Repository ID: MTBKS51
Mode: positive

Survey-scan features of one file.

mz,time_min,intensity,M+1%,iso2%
584.499,17.72,1.7e2,-,-
517.432,17.72,1.6e2,-,-
566.548,17.73,3.9e2,48,-
454.395,17.73,3.0e2,-,-
646.607,17.73,2.6e2,55,-
605.561,17.73,2.3e2,-,-
551.517,17.73,2.2e2,-,-
650.636,17.73,2.1e2,-,-
575.516,17.73,1.9e2,-,-
642.574,17.73,1.8e2,-,-
464.409,17.73,1.8e2,-,-
485.379,17.73,1.8e2,-,-
543.442,17.73,1.7e2,-,-
635.601,17.73,1.7e2,-,-
550.521,17.74,3.8e2,-,-
552.534,17.74,3.8e2,-,-
586.502,17.74,2.5e2,-,-
600.511,17.74,2.4e2,-,-
628.552,17.74,2.1e2,-,-
490.427,17.74,2.0e2,-,-
438.390,17.74,2.0e2,-,-
638.631,17.74,1.9e2,41,-
465.406,17.74,1.8e2,-,-
525.505,17.74,1.8e2,-,-
619.573,17.74,1.8e2,-,-
491.423,17.74,1.7e2,-,-
609.599,17.74,1.7e2,-,-
624.623,17.75,2.2e2,-,-
684.587,17.75,2.1e2,-,-
493.439,17.75,2.0e2,-,-
670.584,17.75,1.9e2,68,-
603.540,17.75,1.9e2,-,-
477.408,17.75,1.6e2,-,-
498.493,17.75,1.6e2,39,-
572.471,17.76,3.0e2,-,-
614.515,17.76,2.9e2,-,-
574.518,17.76,2.9e2,-,-
496.471,17.76,2.5e2,-,-
551.511,17.76,2.2e2,-,-
523.486,17.76,2.2e2,-,-
591.543,17.76,2.1e2,-,-
507.454,17.76,2.0e2,-,-
466.425,17.76,2.0e2,-,-
571.468,17.76,1.8e2,-,-
539.520,17.76,1.8e2,-,-
424.372,17.76,1.7e2,-,-
505.436,17.76,1.7e2,-,-
463.392,17.76,1.7e2,-,-
476.414,17.76,1.6e2,-,-
492.443,17.77,2.4e2,-,-
521.470,17.77,2.3e2,-,-
554.551,17.77,2.2e2,47,-
656.574,17.77,2.1e2,-,-
644.594,17.77,2.1e2,-,-
579.554,17.77,2.0e2,-,-
519.448,17.77,1.9e2,-,-
544.470,17.77,1.9e2,-,-
396.334,17.77,1.8e2,-,-
621.595,17.77,1.8e2,-,-
479.426,17.77,1.7e2,-,-
556.448,17.77,1.7e2,-,-
587.509,17.77,1.6e2,-,-
549.501,17.77,2.3e2,-,-
542.439,17.77,2.0e2,-,-
509.470,17.77,1.9e2,-,-
561.502,17.77,1.9e2,-,-
698.602,17.77,1.8e2,-,-
487.377,17.78,1.6e2,-,-
419.325,17.78,1.6e2,-,-
144.981,17.79,5.7e2,-,-
146.982,17.79,3.4e2,-,-
103.958,17.79,2.2e2,-,-
486.816,17.80,4.1e2,39,-
527.843,17.80,2.7e2,-,-
490.807,17.81,1.7e3,27,-
494.805,17.81,7.0e2,-,-
348.897,17.81,6.8e2,-,-
449.786,17.81,6.7e2,-,-
311.871,17.81,6.5e2,-,-
467.794,17.81,5.6e2,-,-
334.875,17.81,5.4e2,-,-
102.509,17.82,6.3e2,-,-
112.018,17.82,4.8e2,-,-
192.979,17.82,4.3e2,-,-
105.965,17.82,4.2e2,-,-
103.509,17.82,4.1e2,-,-
104.508,17.82,3.1e2,-,-
194.979,17.82,2.9e2,-,-
143.962,17.82,2.7e2,-,-
171.987,17.82,2.4e2,-,-
140.999,17.82,2.2e2,-,-
139.926,17.83,6.1e2,-,-
141.924,17.83,5.4e2,-,-
180.954,17.83,5.1e2,-,-
143.923,17.83,3.9e2,-,-
285.855,17.83,2.7e2,-,-
330.871,17.83,1.9e2,-,-
223.990,17.83,2.7e2,20,-
131.932,17.84,4.6e2,-,-
144.985,17.84,3.2e2,-,-
130.968,17.88,3.6e2,-,-
149.956,17.88,3.4e2,-,-
158.961,17.88,7.3e2,-,-
110.019,17.88,5.1e2,-,-
151.954,17.88,2.1e2,-,-
182.984,17.89,6.3e2,-,-
297.883,17.89,1.7e2,-,-
128.954,17.90,2.6e2,-,-
295.882,17.91,2.3e2,-,-
299.893,17.93,1.6e2,-,-
154.990,17.94,4.9e2,-,-
111.977,17.94,2.2e2,-,-
113.960,17.95,8.5e2,-,-
159.971,17.95,1.8e2,15,-
258.885,17.97,3.8e2,-,-
363.788,17.97,1.6e2,17,-
141.955,17.98,9.6e2,-,-
139.968,17.98,1.8e2,-,-
246.863,18.00,3.1e2,-,-
287.887,18.01,4.8e2,17,12
